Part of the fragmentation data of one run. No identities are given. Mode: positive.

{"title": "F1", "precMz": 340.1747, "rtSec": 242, "peak_list": {"110.0701": 100, "131.0278": 60, "132.9140": 54, "152.9750": 63, "157.0137": 54, "158.9348": 55, "161.9878": 70, "162.8527": 58, "163.1525": 71, "166.9906": 62, "172.9478": 55, "178.0679": 67, "181.0522": 71, "182.9127": 56, "185.1049": 54, "193.1236": 53, "201.0188": 66, "216.0153": 66, "218.0912": 58, "230.0394": 53, "232.9646": 66, "234.0746": 79, "243.0720": 68, "251.1749": 67, "255.0664": 58, "259.8982": 60, "262.9810": 67, "263.9113": 60, "269.9233": 59, "271.1345": 60, "272.8479": 92, "334.2546": 59, "335.9414": 66, "337.6657": 73, "338.1666": 53, "340.1771": 54}}

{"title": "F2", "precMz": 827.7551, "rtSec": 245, "peak_list": {"129.1014": 100, "183.1481": 11, "185.0880": 11, "187.0706": 11, "187.1413": 9, "198.1250": 13, "201.0832": 8, "209.0910": 8, "211.1440": 7, "213.0855": 21, "216.1331": 8, "217.0796": 14, "226.1185": 30, "230.1106": 13, "240.1341": 24, "243.1299": 8, "244.1285": 14, "258.1117": 7, "258.1440": 8, "308.1563": 8, "313.1827": 14, "355.1624": 11, "373.1726": 9, "386.1956": 7, "387.1423": 7, "415.1698": 9, "543.2759": 8, "544.2023": 22, "546.2189": 8, "585.2484": 9, "620.2986": 9, "714.3517": 11, "753.4092": 8, "769.4064": 9, "778.8798": 9, "785.4208": 7}}

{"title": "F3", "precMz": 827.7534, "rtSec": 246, "peak_list": {"106.0488": 7, "129.1021": 100, "130.0996": 6, "183.1484": 9, "185.0911": 11, "187.0703": 10, "197.1313": 6, "200.0966": 6, "208.1052": 6, "213.0856": 14, "215.1378": 8, "217.0807": 11, "226.1186": 27, "227.0673": 10, "240.1002": 6, "240.1344": 14, "243.1454": 8, "244.1294": 10, "258.1056": 9, "308.1655": 7, "313.1867": 12, "324.1509": 6, "325.1895": 6, "344.1227": 13, "387.1513": 6, "415.1606": 14, "455.2021": 6, "481.2201": 7, "543.2650": 8, "544.2180": 6, "619.3110": 13, "631.9612": 7, "638.3401": 11, "745.6363": 8, "774.1510": 7, "786.3522": 7}}

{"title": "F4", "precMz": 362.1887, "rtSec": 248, "peak_list": {"110.0722": 40, "111.0453": 35, "122.0692": 38, "144.0792": 33, "149.0035": 31, "150.9436": 32, "155.1290": 31, "158.9448": 31, "159.9752": 34, "167.1115": 31, "169.9846": 35, "175.9813": 37, "178.1476": 38, "193.9958": 34, "195.0623": 36, "201.0118": 32, "203.8988": 30, "220.0353": 33, "228.9841": 40, "230.9973": 38, "232.0299": 32, "251.1055": 33, "262.1103": 32, "289.0013": 32, "293.1710": 31, "311.1166": 32, "313.1874": 31, "322.1252": 31, "322.8768": 32, "327.2218": 34, "337.2095": 43, "339.2135": 67, "350.3855": 36, "359.6840": 52, "360.2513": 31, "362.1928": 100}}

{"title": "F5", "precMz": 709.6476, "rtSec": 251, "peak_list": {"106.0502": 14, "129.1018": 100, "130.1071": 12, "147.0761": 9, "183.1471": 18, "184.1050": 8, "185.0904": 12, "187.0693": 9, "187.1430": 12, "199.0700": 8, "201.0832": 11, "209.0902": 10, "213.0867": 15, "215.1403": 10, "216.1331": 20, "217.0823": 18, "219.0783": 8, "222.1245": 8, "226.1171": 35, "230.1142": 10, "240.1324": 17, "243.1347": 10, "244.1301": 21, "257.1213": 8, "268.1296": 9, "313.1850": 10, "330.2278": 8, "341.1834": 11, "344.1240": 15, "351.1729": 8, "359.1530": 12, "386.2007": 9, "442.2240": 19, "543.2842": 12, "585.2498": 13, "619.3178": 11}}

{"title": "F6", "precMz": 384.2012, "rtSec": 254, "peak_list": {"156.0799": 12, "167.9951": 12, "169.0001": 12, "177.1291": 12, "179.9212": 16, "189.0360": 15, "190.9917": 23, "215.1066": 12, "227.0997": 12, "232.9707": 14, "233.1044": 13, "233.9316": 13, "246.9695": 13, "247.9435": 15, "250.7777": 12, "258.9366": 13, "266.2411": 14, "271.9315": 14, "273.9371": 13, "288.1561": 12, "288.9506": 13, "290.1288": 14, "292.9768": 14, "295.1938": 21, "308.9685": 12, "311.0044": 13, "313.2009": 28, "314.2045": 13, "320.9665": 12, "326.2077": 12, "360.2403": 17, "381.7053": 16, "382.0274": 15, "382.6953": 13, "384.1997": 100}}

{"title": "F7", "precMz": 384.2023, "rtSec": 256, "peak_list": {"130.0931": 13, "152.1441": 15, "153.1006": 16, "158.9674": 15, "163.0737": 13, "171.0242": 14, "193.9626": 16, "199.0653": 24, "200.0296": 14, "214.9663": 14, "217.1517": 14, "219.9822": 15, "224.0151": 14, "230.9277": 17, "232.9129": 16, "232.9676": 14, "233.0237": 16, "253.0394": 16, "268.9878": 17, "270.9772": 15, "278.0900": 15, "281.0014": 31, "282.9935": 14, "296.1261": 17, "298.9954": 15, "301.0232": 14, "304.3437": 17, "309.9453": 14, "313.2033": 15, "319.1826": 14, "332.2195": 15, "336.9307": 15, "381.6833": 16, "382.1985": 15, "382.7006": 19, "384.2041": 100}}

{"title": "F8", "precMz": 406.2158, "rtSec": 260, "peak_list": {"95.0620": 7, "138.1032": 7, "145.0243": 6, "169.1034": 6, "177.0998": 8, "181.0955": 6, "185.0236": 6, "188.9205": 7, "189.0245": 6, "197.9211": 8, "199.9225": 8, "207.0482": 13, "215.2582": 8, "237.9700": 7, "243.0687": 8, "245.9505": 8, "249.9209": 7, "269.1194": 7, "278.1402": 6, "278.9633": 6, "287.1331": 7, "297.1404": 7, "302.9770": 8, "319.2014": 6, "321.2147": 7, "323.2236": 8, "337.2053": 8, "338.0822": 7, "339.2142": 9, "345.2261": 6, "349.1644": 7, "355.2215": 8, "379.1035": 7, "403.2180": 7, "403.7053": 7, "406.2130": 100}}

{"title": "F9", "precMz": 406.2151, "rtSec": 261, "peak_list": {"110.0730": 14, "133.0884": 9, "157.9677": 9, "161.0670": 9, "170.9304": 10, "186.1216": 9, "189.0462": 9, "189.0847": 7, "196.0831": 10, "205.1340": 8, "207.8336": 9, "219.0916": 10, "244.9403": 10, "246.0817": 8, "254.9932": 8, "257.1333": 8, "262.1134": 8, "277.0885": 8, "278.1795": 9, "282.1236": 8, "297.9885": 8, "303.0152": 8, "319.1930": 14, "320.3854": 7, "324.9937": 11, "339.2262": 8, "345.1744": 8, "355.1701": 8, "359.8929": 9, "370.6916": 8, "375.1961": 8, "379.1656": 8, "403.1819": 8, "403.2099": 9, "404.6979": 9, "406.2169": 100}}

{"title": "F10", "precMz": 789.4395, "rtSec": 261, "peak_list": {"102.0593": 8, "129.1033": 16, "136.0605": 7, "157.0984": 7, "168.0363": 7, "200.1027": 7, "231.1011": 6, "240.1423": 6, "258.1236": 7, "313.1876": 6, "327.1785": 6, "406.1445": 6, "428.0261": 9, "445.5195": 7, "470.0878": 6, "526.6005": 7, "557.2216": 6, "568.9715": 6, "569.9641": 6, "593.1105": 6, "599.3698": 6, "602.2772": 6, "605.1330": 6, "622.0299": 8, "622.0867": 6, "638.8672": 7, "644.0139": 7, "644.2863": 8, "678.6999": 6, "685.3354": 7, "693.5589": 6, "695.0430": 9, "728.3035": 10, "740.6116": 7, "787.8114": 7, "789.4430": 100}}

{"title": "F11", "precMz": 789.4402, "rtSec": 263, "peak_list": {"102.0573": 9, "129.1033": 28, "130.0727": 9, "168.0441": 10, "169.0595": 11, "226.1492": 9, "240.1303": 10, "252.1346": 9, "258.8753": 9, "329.1473": 9, "360.1837": 11, "429.8522": 10, "434.2330": 9, "465.8987": 10, "491.4121": 11, "512.4161": 13, "520.2760": 9, "570.4061": 17, "578.6493": 10, "597.6608": 10, "604.8295": 9, "606.8772": 13, "613.2874": 9, "615.1321": 9, "622.9011": 10, "644.0123": 15, "656.2142": 9, "666.9163": 9, "676.5983": 9, "677.9722": 10, "729.3835": 11, "745.0162": 9, "750.0577": 9, "750.8455": 9, "781.6342": 9, "789.4420": 100}}

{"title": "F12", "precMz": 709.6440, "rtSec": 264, "peak_list": {"102.0553": 18, "106.0506": 12, "120.0776": 10, "129.1017": 100, "167.1152": 10, "172.1050": 14, "183.1484": 13, "185.0913": 13, "187.1405": 10, "211.1416": 18, "212.1060": 10, "213.0856": 22, "214.0843": 10, "216.1316": 13, "217.0844": 12, "226.1151": 17, "230.1115": 10, "240.1326": 18, "244.1281": 15, "258.1100": 10, "314.1830": 14, "323.1770": 9, "327.1674": 11, "341.1836": 9, "344.1284": 11, "345.1418": 9, "351.1572": 10, "386.1613": 9, "427.1887": 9, "442.2220": 11, "525.2607": 12, "544.2104": 21, "569.2626": 11, "585.2512": 14, "619.3152": 10, "628.3394": 9}}

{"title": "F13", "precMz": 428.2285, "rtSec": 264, "peak_list": {"105.0731": 6, "131.0505": 7, "133.9784": 6, "134.0499": 6, "149.0448": 6, "153.0686": 6, "190.0384": 6, "190.9668": 6, "214.8847": 7, "221.1422": 6, "224.9752": 6, "233.9072": 8, "240.1085": 6, "255.8680": 6, "256.0781": 6, "259.8661": 6, "268.0888": 6, "270.0214": 8, "276.1423": 6, "284.8715": 7, "297.2024": 6, "305.1427": 6, "316.8826": 7, "321.1157": 8, "334.1818": 7, "338.1922": 6, "353.8699": 8, "359.8741": 6, "398.1466": 7, "403.1940": 6, "405.2507": 6, "406.1968": 6, "426.7220": 6, "428.2297": 100}}

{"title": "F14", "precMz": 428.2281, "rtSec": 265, "peak_list": {"93.0451": 7, "111.0432": 6, "114.9634": 5, "128.9177": 7, "129.1641": 5, "141.0660": 6, "158.0929": 6, "159.9476": 5, "209.9797": 6, "213.0914": 5, "229.0895": 7, "246.9755": 6, "248.9687": 6, "250.9605": 5, "252.0936": 5, "257.0026": 6, "266.1404": 5, "266.9755": 5, "272.0857": 6, "284.0726": 6, "296.1089": 5, "303.9792": 7, "311.0183": 7, "313.0961": 6, "314.0865": 7, "321.2125": 6, "323.0023": 6, "323.8252": 6, "340.9722": 5, "343.2729": 6, "346.1514": 7, "391.1841": 6, "403.7257": 6, "417.1316": 6, "419.2154": 6, "428.2278": 100}}

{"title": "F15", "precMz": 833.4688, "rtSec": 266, "peak_list": {"114.0923": 9, "129.1017": 15, "135.0148": 9, "183.0958": 9, "185.0941": 9, "198.1276": 9, "199.1102": 9, "204.0921": 11, "208.0834": 15, "240.1301": 11, "244.1203": 11, "247.0756": 9, "268.1344": 9, "312.1531": 9, "331.1541": 9, "337.1444": 9, "339.2068": 9, "355.1608": 9, "401.6570": 10, "442.0608": 9, "456.2341": 11, "459.2513": 15, "467.7608": 9, "556.9353": 10, "587.7043": 10, "622.6878": 10, "675.3204": 9, "675.5222": 9, "729.3784": 9, "740.9911": 9, "761.6605": 9, "769.8940": 10, "778.6993": 9, "790.2156": 11, "794.3722": 9, "833.4655": 100}}

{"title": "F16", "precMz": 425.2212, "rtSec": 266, "peak_list": {"110.0931": 30, "112.9895": 30, "128.9900": 33, "137.0039": 32, "145.0508": 30, "145.0676": 37, "174.0728": 30, "177.1131": 29, "190.9559": 31, "216.9347": 29, "240.1020": 34, "247.0005": 28, "251.0819": 39, "253.0932": 31, "262.1245": 33, "262.9036": 30, "281.0783": 31, "282.0869": 30, "283.9116": 31, "295.1895": 43, "305.0211": 28, "306.9044": 35, "317.0138": 30, "321.1206": 34, "321.2094": 30, "331.2305": 29, "332.1910": 29, "337.2062": 29, "341.2308": 36, "359.1571": 31, "367.9303": 30, "380.1430": 40, "381.2070": 30, "389.9019": 29, "403.2078": 48, "425.2183": 100}}

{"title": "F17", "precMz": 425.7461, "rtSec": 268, "peak_list": {"121.0379": 52, "131.0893": 51, "133.0861": 51, "136.9876": 50, "142.9967": 53, "154.0229": 50, "166.0839": 49, "177.1078": 55, "204.9317": 62, "207.0569": 50, "221.1349": 50, "231.9693": 54, "233.0685": 61, "251.0771": 50, "262.9939": 65, "264.8724": 52, "285.9869": 62, "286.9815": 54, "295.1949": 100, "296.1740": 55, "309.8961": 66, "313.1994": 95, "314.1993": 53, "320.2145": 54, "330.9407": 49, "337.1682": 71, "337.2083": 50, "341.9394": 54, "349.0568": 53, "350.6873": 63, "356.0822": 51, "357.0367": 67, "363.1701": 50, "381.1953": 57, "403.7177": 53, "411.1858": 57}}

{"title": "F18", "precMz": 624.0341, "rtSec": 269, "peak_list": {"393.9695": 3, "475.9959": 4, "477.9870": 7, "540.0049": 16, "558.0145": 5, "622.0284": 100}}

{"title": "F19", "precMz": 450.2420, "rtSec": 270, "peak_list": {"139.0522": 3, "144.0719": 4, "163.0381": 5, "167.0891": 4, "169.1372": 4, "171.9963": 4, "175.1085": 3, "187.0596": 5, "190.9806": 4, "192.9992": 4, "203.8618": 3, "218.1072": 4, "220.9938": 4, "223.1312": 3, "227.9042": 4, "233.0670": 5, "254.8947": 4, "268.9302": 4, "277.0896": 4, "284.1382": 5, "341.2429": 6, "347.0146": 4, "349.1869": 4, "355.4290": 3, "359.2413": 6, "371.0750": 3, "381.7784": 3, "401.8404": 3, "405.6996": 3, "429.7243": 4, "447.2356": 8, "447.7354": 8, "448.2329": 4, "450.2401": 100}}

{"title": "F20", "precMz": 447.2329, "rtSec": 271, "peak_list": {"111.0488": 22, "120.0830": 30, "130.0477": 21, "133.0883": 20, "179.0067": 19, "196.0845": 20, "200.0014": 19, "213.9376": 23, "216.0623": 21, "224.0955": 19, "224.9006": 20, "233.0666": 27, "240.1084": 37, "243.1216": 19, "244.1157": 19, "245.0276": 21, "262.9519": 20, "268.9987": 21, "274.9295": 24, "281.2285": 23, "294.1429": 29, "294.8089": 19, "315.1526": 20, "315.9886": 24, "339.3900": 21, "340.1274": 23, "346.9628": 19, "350.0391": 24, "361.6735": 22, "372.0609": 20, "372.2874": 21, "372.6562": 22, "409.1906": 21, "425.7249": 44, "435.2207": 21, "447.2321": 100}}

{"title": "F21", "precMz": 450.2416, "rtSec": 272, "peak_list": {"74.9428": 6, "101.9509": 6, "111.0181": 7, "133.0836": 6, "136.9784": 6, "179.0440": 8, "195.9913": 6, "220.9653": 6, "228.1384": 7, "230.9732": 6, "259.9560": 6, "261.0450": 6, "262.1188": 7, "278.0934": 6, "297.9785": 6, "303.1714": 6, "306.1658": 7, "310.1732": 6, "327.8814": 7, "329.3462": 6, "333.9601": 6, "359.2507": 10, "366.7480": 7, "373.0215": 6, "378.1629": 6, "384.8607": 6, "387.8808": 6, "393.3364": 6, "415.0492": 6, "416.9611": 6, "418.0875": 6, "447.2403": 11, "447.7459": 10, "448.2419": 12, "448.3003": 6, "450.2410": 100}}

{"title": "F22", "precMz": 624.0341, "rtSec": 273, "peak_list": {"393.9707": 4, "475.9949": 3, "477.9873": 5, "540.0037": 13, "558.0163": 6, "622.0291": 100}}

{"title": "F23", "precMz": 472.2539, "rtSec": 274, "peak_list": {"110.0692": 4, "111.0726": 5, "140.0114": 5, "145.0268": 4, "147.0471": 4, "159.0980": 5, "181.0924": 5, "186.0783": 5, "207.0570": 5, "211.1465": 5, "245.9226": 5, "247.9837": 5, "253.1693": 5, "255.9859": 5, "261.0353": 4, "274.9296": 5, "277.1119": 5, "285.9442": 4, "287.0558": 5, "295.9310": 5, "297.9269": 5, "305.1081": 5, "306.8557": 4, "316.1038": 4, "320.1007": 5, "320.8560": 5, "337.1646": 5, "341.2185": 4, "359.1874": 9, "389.1950": 4, "414.0975": 5, "443.4806": 4, "447.2480": 6, "469.2425": 8, "469.7534": 7, "472.2527": 100}}

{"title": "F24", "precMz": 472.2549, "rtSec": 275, "peak_list": {"133.0841": 5, "139.0851": 3, "144.0742": 3, "151.0538": 3, "189.0428": 5, "211.9976": 3, "214.9813": 3, "239.9575": 3, "241.9378": 3, "248.8872": 3, "249.1227": 3, "259.9240": 3, "263.9503": 3, "267.8967": 3, "271.1248": 3, "284.9926": 3, "311.9704": 3, "342.2451": 3, "361.2045": 3, "375.4124": 3, "388.1514": 3, "425.2271": 3, "450.6765": 4, "469.2402": 8, "469.7492": 7, "470.2606": 3, "470.7357": 6, "472.2556": 100}}

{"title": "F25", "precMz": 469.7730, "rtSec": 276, "peak_list": {"120.0822": 65, "133.0878": 70, "139.0499": 54, "144.0728": 52, "166.0865": 52, "177.1094": 69, "188.1010": 96, "195.0619": 44, "196.1502": 47, "214.9578": 51, "232.9677": 52, "233.9895": 46, "240.1125": 57, "242.1081": 45, "251.8884": 48, "255.1462": 47, "277.0987": 100, "280.1383": 66, "281.8665": 48, "285.2749": 45, "304.9413": 47, "305.1220": 52, "310.9413": 49, "330.1630": 54, "363.1324": 45, "366.0737": 53, "368.1405": 60, "369.7920": 46, "376.9216": 47, "399.4147": 49, "447.2393": 65, "447.7281": 72, "452.4941": 44}}

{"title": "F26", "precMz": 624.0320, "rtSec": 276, "peak_list": {"455.9868": 3, "475.9936": 3, "477.9896": 5, "540.0063": 12, "558.0124": 3, "622.0289": 100}}

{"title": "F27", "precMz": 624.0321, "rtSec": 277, "peak_list": {"393.9705": 3, "475.9938": 3, "477.9871": 5, "540.0053": 14, "558.0153": 5, "622.0291": 100, "624.0326": 3}}

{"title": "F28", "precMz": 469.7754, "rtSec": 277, "peak_list": {"129.0558": 70, "133.0846": 58, "144.0578": 50, "169.1477": 55, "184.9995": 63, "187.1006": 49, "189.0849": 51, "190.0193": 49, "196.0868": 88, "222.9798": 56, "237.9333": 50, "240.1127": 63, "245.8697": 50, "248.0089": 64, "251.9074": 52, "258.9495": 54, "272.8974": 49, "279.9818": 50, "284.1332": 58, "290.1598": 51, "295.2023": 50, "298.9206": 53, "303.1160": 55, "304.8996": 61, "324.2303": 59, "325.0550": 58, "325.1914": 54, "331.9483": 49, "333.0588": 51, "333.1060": 50, "333.1641": 50, "348.9789": 60, "370.1787": 52, "382.7086": 65, "387.1444": 49, "447.2325": 100}}

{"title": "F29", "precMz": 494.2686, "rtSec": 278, "peak_list": {"91.0877": 2, "110.0760": 2, "123.0718": 2, "123.0939": 2, "130.0500": 2, "131.0825": 2, "133.0834": 5, "144.0732": 3, "163.0941": 2, "166.0840": 3, "169.1125": 2, "175.0612": 2, "187.9536": 2, "189.0383": 3, "204.0779": 2, "206.1501": 2, "233.0633": 3, "238.1297": 2, "242.0801": 2, "262.1168": 2, "271.0854": 2, "275.9436": 2, "278.0934": 2, "280.0150": 2, "284.8682": 2, "298.3393": 2, "338.9906": 2, "340.8326": 3, "455.2978": 2, "490.7641": 2, "491.2588": 6, "491.6507": 2, "491.7596": 6, "494.2683": 100}}

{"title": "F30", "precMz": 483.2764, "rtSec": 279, "peak_list": {"111.0432": 27, "116.0779": 23, "124.0807": 29, "131.0711": 25, "133.0889": 71, "144.0753": 26, "146.0881": 24, "159.0773": 23, "166.0858": 31, "177.1121": 100, "178.1131": 33, "205.1027": 27, "211.1175": 26, "214.9286": 27, "296.9281": 25, "301.0059": 28, "305.1532": 26, "310.0399": 26, "331.2096": 24, "349.1695": 24, "366.9385": 29, "374.3757": 27, "375.1918": 24, "386.1776": 24, "391.1975": 31, "401.2383": 24, "409.2390": 29, "410.8148": 26, "423.1570": 28, "450.7271": 27}}

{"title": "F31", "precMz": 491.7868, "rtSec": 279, "peak_list": {"120.0830": 88, "129.0737": 36, "133.0936": 42, "141.0235": 35, "144.0759": 71, "177.1117": 51, "178.1131": 35, "205.0258": 39, "215.1016": 34, "219.1094": 59, "233.0633": 38, "237.0405": 38, "251.0699": 39, "277.0930": 100, "280.9683": 43, "285.1572": 39, "301.3686": 45, "307.0649": 41, "318.1097": 44, "359.2440": 40, "365.1473": 43, "403.9138": 36, "409.6659": 38, "410.0366": 37, "439.1158": 37, "440.2759": 36, "464.2465": 38, "469.2455": 56, "489.7329": 41}}

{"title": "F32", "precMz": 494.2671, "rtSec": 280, "peak_list": {"120.0852": 3, "129.1030": 3, "133.0858": 8, "144.0719": 3, "148.1157": 3, "161.0671": 3, "166.0865": 3, "171.1127": 3, "196.0809": 3, "196.8476": 3, "199.0738": 3, "206.9739": 3, "223.9734": 3, "227.0397": 3, "253.0046": 3, "304.0940": 3, "304.1284": 3, "310.9236": 4, "316.9752": 3, "352.8897": 3, "372.0802": 3, "390.1850": 5, "391.1977": 3, "396.0764": 3, "417.2130": 3, "421.9378": 4, "424.1934": 3, "442.4752": 3, "457.1256": 3, "488.8788": 3, "491.2598": 5, "491.7601": 9, "492.2608": 4, "494.2661": 100}}

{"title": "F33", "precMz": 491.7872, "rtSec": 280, "peak_list": {"133.0855": 98, "145.0148": 48, "166.0905": 54, "167.0907": 47, "174.0646": 44, "177.1099": 100, "240.1425": 62, "251.0787": 42, "252.9729": 43, "262.9165": 42, "263.1005": 42, "277.1040": 67, "282.1237": 47, "290.9840": 45, "299.9571": 45, "306.1518": 40, "317.9571": 46, "333.1494": 48, "347.6527": 47, "359.2628": 42, "365.1641": 42, "370.9333": 42, "382.1558": 46, "395.7240": 44, "438.2445": 46, "444.2185": 45, "469.7430": 49}}

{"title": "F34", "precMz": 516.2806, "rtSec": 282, "peak_list": {"144.0817": 3, "158.0929": 2, "166.0811": 2, "182.0551": 2, "225.9705": 2, "227.0989": 2, "239.9267": 2, "253.0489": 2, "258.9622": 2, "298.9033": 2, "299.9433": 2, "307.1556": 2, "310.9833": 2, "314.0654": 2, "315.8738": 2, "328.9453": 2, "333.4110": 2, "335.3690": 2, "342.6759": 2, "358.1885": 2, "385.1596": 2, "387.0541": 2, "479.3983": 2, "494.2533": 2, "513.2790": 3, "513.7755": 8, "514.7653": 4, "516.2807": 100}}

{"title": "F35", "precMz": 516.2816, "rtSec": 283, "peak_list": {"133.0848": 2, "141.0661": 2, "144.0740": 2, "157.1360": 2, "159.0854": 2, "177.1165": 3, "185.0771": 2, "189.9534": 2, "239.8712": 2, "244.1686": 2, "251.9484": 2, "262.1260": 2, "282.9066": 2, "292.9973": 2, "295.1817": 2, "302.9496": 2, "309.1155": 2, "313.1561": 2, "317.9465": 2, "325.8987": 2, "328.1589": 2, "370.9755": 2, "380.9352": 2, "414.4493": 2, "481.7892": 2, "513.2686": 6, "513.7762": 3, "514.2811": 3, "516.2811": 100}}

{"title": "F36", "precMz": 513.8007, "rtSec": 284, "peak_list": {"108.8832": 41, "120.0779": 36, "133.0855": 45, "139.0827": 34, "144.0758": 63, "159.0862": 48, "166.0871": 75, "177.1158": 59, "178.1117": 37, "196.0833": 36, "218.0991": 58, "219.0976": 40, "227.1028": 34, "233.1318": 37, "235.1234": 40, "251.0744": 68, "262.1210": 100, "269.0152": 45, "277.0986": 34, "280.0883": 34, "306.1484": 34, "309.1855": 33, "310.9553": 37, "314.1748": 36, "350.8887": 36, "355.2079": 37, "383.8580": 40, "389.0105": 36, "392.9379": 34, "411.2224": 42, "432.9155": 37, "486.0623": 34, "491.2450": 37}}

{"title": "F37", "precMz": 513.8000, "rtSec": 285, "peak_list": {"128.9900": 42, "133.0867": 100, "166.0865": 38, "180.1375": 38, "221.1366": 65, "233.0635": 51, "262.1169": 41, "284.1599": 32, "306.9673": 37, "315.1527": 38, "330.0831": 34, "359.9989": 37, "370.7302": 32, "370.9027": 47, "401.1541": 34, "417.7133": 36, "418.6737": 36, "437.5367": 38, "480.2441": 33, "485.2553": 49, "494.0808": 33, "512.2003": 50}}

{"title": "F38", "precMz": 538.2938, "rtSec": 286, "peak_list": {"120.0800": 2, "133.0894": 3, "144.0756": 5, "176.0791": 2, "186.8936": 2, "188.1011": 2, "195.1174": 2, "206.0987": 2, "210.1181": 2, "218.9120": 2, "219.0475": 2, "251.1245": 2, "333.9781": 2, "340.9465": 2, "348.8598": 2, "361.9575": 2, "419.9247": 2, "420.2144": 1, "432.1124": 1, "489.4995": 2, "508.3249": 2, "513.2757": 3, "525.3003": 2, "532.9222": 1, "535.2770": 5, "535.3417": 2, "535.7869": 6, "536.2803": 4, "538.2927": 100}}

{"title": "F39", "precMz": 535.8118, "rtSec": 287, "peak_list": {"120.0800": 47, "133.0887": 38, "134.0868": 73, "144.0744": 98, "166.0930": 80, "175.0954": 39, "181.0897": 35, "183.0770": 38, "186.9996": 39, "189.0465": 53, "194.1290": 39, "196.0805": 58, "198.1426": 37, "207.0606": 52, "220.1387": 35, "240.1158": 100, "251.1219": 46, "262.1200": 41, "281.1551": 40, "311.0324": 39, "315.0502": 41, "328.1733": 40, "329.1655": 39, "333.6691": 39, "389.4777": 37, "390.2439": 40, "390.9165": 35, "392.2065": 37, "404.7181": 42, "414.8382": 36, "425.2146": 38, "446.2173": 49, "497.2621": 39}}

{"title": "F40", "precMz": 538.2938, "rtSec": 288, "peak_list": {"101.1065": 2, "104.0514": 2, "120.0812": 4, "124.0828": 2, "130.0658": 2, "133.0859": 2, "144.0769": 2, "162.0080": 2, "178.1104": 2, "179.0732": 2, "180.1427": 2, "199.0928": 2, "251.1234": 3, "256.9578": 2, "300.8849": 2, "301.1749": 2, "323.1056": 2, "332.8950": 2, "338.3678": 2, "368.2700": 3, "374.6566": 2, "391.0304": 2, "392.2435": 2, "397.1741": 3, "433.6981": 2, "446.9447": 2, "464.3752": 2, "469.2511": 3, "489.1734": 2, "512.7134": 2, "534.8752": 2, "535.2868": 6, "535.7872": 4, "536.2830": 3, "538.2932": 100}}

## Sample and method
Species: Homo sapiens
Instrument: maXis
Study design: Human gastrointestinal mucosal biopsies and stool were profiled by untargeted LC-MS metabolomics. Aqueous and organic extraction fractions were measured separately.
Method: aqueous extract, maXis
Material: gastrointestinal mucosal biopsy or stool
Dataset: Human dataset
